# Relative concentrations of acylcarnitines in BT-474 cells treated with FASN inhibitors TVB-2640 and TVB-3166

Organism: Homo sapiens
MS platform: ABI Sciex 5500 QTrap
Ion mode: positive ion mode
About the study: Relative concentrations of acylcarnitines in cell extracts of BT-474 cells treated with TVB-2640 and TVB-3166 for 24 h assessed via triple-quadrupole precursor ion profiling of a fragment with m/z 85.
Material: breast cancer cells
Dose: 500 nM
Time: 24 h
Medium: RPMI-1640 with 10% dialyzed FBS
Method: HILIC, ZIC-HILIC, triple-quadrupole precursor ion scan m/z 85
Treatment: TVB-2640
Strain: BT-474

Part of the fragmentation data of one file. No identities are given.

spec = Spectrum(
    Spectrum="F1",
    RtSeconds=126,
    peaks=[(204.36,100),(246.07,100),(204.22,83),(246.33,67),(203.82,50),(204.00,44),(247.30,33),(274.20,33),(218.24,28),(261.94,28),(315.30,28),(192.90,22),(217.89,22),(218.50,22),(232.10,22),(246.57,22),(189.26,17),(194.40,17),(205.20,17),(210.90,17),(213.06,17),(274.50,17),(336.50,17),(339.50,17),(212.40,11),(219.10,11),(220.13,11),(227.50,11),(234.40,11),(237.30,11),(247.00,11),(262.40,11),(263.17,11),(269.50,11),(274.03,11),(280.10,11)]
)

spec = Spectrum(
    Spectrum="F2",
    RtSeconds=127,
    peaks=[(204.08,100),(204.34,67),(246.00,67),(274.18,44),(185.00,33),(218.26,33),(246.21,33),(261.97,33),(360.10,28),(204.90,22),(208.40,22),(210.30,22),(217.95,22),(233.10,22),(274.05,22),(274.50,22),(284.90,22),(299.30,22),(311.40,22),(212.20,17),(212.90,17),(218.56,17),(219.90,17),(228.05,17),(231.60,17),(241.50,17),(244.20,17),(244.40,17),(246.50,17),(262.25,17),(275.40,17),(288.10,17),(309.50,17),(374.70,17),(385.30,17),(428.20,17)]
)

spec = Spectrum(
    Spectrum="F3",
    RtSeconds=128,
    peaks=[(204.09,100),(246.07,61),(246.49,56),(247.10,33),(274.51,33),(246.68,28),(274.31,28),(387.30,28),(189.00,22),(217.73,22),(219.00,22),(274.14,22),(191.50,17),(195.10,17),(205.30,17),(207.20,17),(218.00,17),(225.10,17),(262.40,17),(271.00,17),(279.90,17),(280.10,17),(290.50,17),(321.40,17),(197.27,11),(206.80,11),(213.17,11),(215.20,11),(218.20,11),(225.30,11),(228.30,11),(232.13,11),(240.20,11),(242.30,11),(243.20,11),(247.43,11)]
)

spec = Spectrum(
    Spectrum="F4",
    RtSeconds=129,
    peaks=[(246.41,100),(203.90,93),(204.10,87),(246.09,80),(204.43,67),(234.20,60),(274.46,60),(262.30,53),(274.29,53),(218.50,27),(390.90,27),(193.00,20),(195.00,20),(201.20,20),(218.00,20),(244.10,20),(245.00,20),(262.00,20),(276.80,20),(297.90,20),(360.40,20),(202.50,13),(205.02,13),(218.90,13),(219.18,13),(219.32,13),(219.70,13),(228.00,13),(228.33,13),(229.37,13),(229.60,13),(231.90,13),(236.10,13),(243.30,13),(247.53,13),(253.00,13)]
)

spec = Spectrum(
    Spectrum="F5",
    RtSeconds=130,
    peaks=[(204.24,100),(203.96,81),(204.36,76),(246.11,67),(218.50,29),(246.43,29),(261.95,29),(205.20,24),(218.24,24),(274.14,24),(274.40,24),(218.00,19),(349.40,19),(192.86,14),(203.74,14),(205.00,14),(228.10,14),(232.26,14),(232.84,14),(244.40,14),(247.60,14),(263.10,14),(269.10,14),(288.00,14),(302.50,14),(328.30,14),(369.60,14),(394.50,14),(217.77,10),(239.80,10),(243.10,10),(245.20,10),(255.60,10),(260.20,10),(262.30,10),(273.95,10)]
)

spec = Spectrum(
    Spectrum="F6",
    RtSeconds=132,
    peaks=[(246.37,100),(246.23,82),(204.20,68),(204.39,64),(203.89,45),(274.44,27),(204.70,23),(246.02,23),(246.66,23),(274.20,23),(302.20,23),(218.32,18),(246.90,18),(215.20,14),(247.40,14),(258.10,14),(262.00,14),(262.90,14),(290.30,14),(316.50,14),(321.80,14),(185.70,9),(189.17,9),(193.40,9),(205.10,9),(205.50,9),(214.60,9),(218.25,9),(227.20,9),(243.20,9),(256.50,9),(271.40,9),(273.20,9),(273.97,9),(281.40,9),(285.20,9)]
)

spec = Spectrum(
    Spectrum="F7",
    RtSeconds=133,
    peaks=[(246.43,100),(246.18,93),(204.38,87),(204.06,73),(245.94,47),(274.06,47),(274.33,47),(203.84,33),(218.13,33),(232.10,33),(217.90,27),(274.49,27),(275.36,27),(410.50,27),(192.50,20),(193.40,20),(215.06,20),(247.20,20),(248.20,20),(256.20,20),(262.00,20),(263.30,20),(284.90,20),(291.10,20),(336.30,20),(369.00,20),(409.30,20),(197.30,13),(200.90,13),(228.40,13),(228.80,13),(235.90,13),(242.10,13),(243.90,13),(244.30,13),(247.43,13)]
)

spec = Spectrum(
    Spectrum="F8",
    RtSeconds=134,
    peaks=[(246.30,100),(204.32,73),(204.05,67),(246.56,67),(274.44,60),(274.15,53),(203.84,47),(217.80,27),(274.66,27),(287.90,27),(189.20,20),(196.10,20),(197.30,20),(218.34,20),(218.46,20),(275.60,20),(281.30,20),(416.50,20),(188.80,13),(190.87,13),(195.10,13),(204.95,13),(207.20,13),(208.20,13),(209.30,13),(213.27,13),(223.30,13),(226.10,13),(234.30,13),(243.40,13),(256.50,13),(257.35,13),(259.90,13),(272.40,13),(273.90,13),(275.10,13)]
)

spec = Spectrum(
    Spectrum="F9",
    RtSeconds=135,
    peaks=[(204.10,100),(204.36,100),(246.16,82),(203.91,73),(245.85,73),(245.99,73),(203.74,64),(227.10,55),(246.58,55),(274.40,55),(274.62,55),(259.30,36),(274.03,36),(311.13,36),(211.24,27),(218.15,27),(218.50,27),(256.10,27),(290.40,27),(291.90,27),(292.30,27),(189.20,18),(201.30,18),(201.50,18),(205.25,18),(221.20,18),(225.40,18),(226.80,18),(227.90,18),(228.47,18),(230.20,18),(231.90,18),(232.43,18),(242.90,18),(247.10,18),(298.20,18)]
)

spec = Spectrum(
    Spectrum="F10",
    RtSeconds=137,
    peaks=[(246.29,100),(274.20,93),(204.14,73),(204.42,53),(245.90,53),(201.27,27),(203.90,27),(217.97,27),(332.00,27),(211.30,20),(218.24,20),(247.60,20),(248.20,20),(257.50,20),(274.05,20),(282.30,20),(359.50,20),(189.00,13),(194.80,13),(196.50,13),(197.90,13),(199.50,13),(202.20,13),(217.10,13),(218.57,13),(224.80,13),(227.35,13),(228.40,13),(229.40,13),(243.10,13),(246.90,13),(248.40,13),(260.00,13),(265.80,13),(271.40,13),(274.85,13)]
)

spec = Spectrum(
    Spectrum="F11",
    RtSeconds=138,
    peaks=[(246.17,100),(246.39,88),(204.18,62),(204.40,50),(274.04,50),(218.30,38),(274.40,31),(203.84,25),(219.10,25),(247.07,25),(256.24,25),(195.30,19),(202.20,19),(215.26,19),(262.96,19),(263.60,19),(273.85,19),(275.36,19),(291.00,19),(360.10,19),(187.50,12),(192.85,12),(194.70,12),(199.37,12),(201.10,12),(205.00,12),(205.40,12),(206.00,12),(207.63,12),(210.20,12),(214.40,12),(220.00,12),(226.80,12),(240.00,12),(241.00,12),(245.85,12)]
)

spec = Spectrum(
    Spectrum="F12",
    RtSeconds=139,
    peaks=[(218.40,100),(204.24,63),(204.36,63),(274.27,63),(203.97,58),(245.94,58),(246.20,58),(274.14,53),(246.50,47),(218.20,21),(259.40,21),(288.50,21),(219.60,16),(242.30,16),(263.00,16),(273.90,16),(306.30,16),(329.90,16),(361.10,16),(197.03,11),(205.40,11),(206.30,11),(207.40,11),(214.40,11),(217.50,11),(241.30,11),(247.07,11),(247.40,11),(253.10,11),(262.50,11),(271.10,11),(273.30,11),(274.60,11),(275.10,11),(276.70,11),(280.40,11)]
)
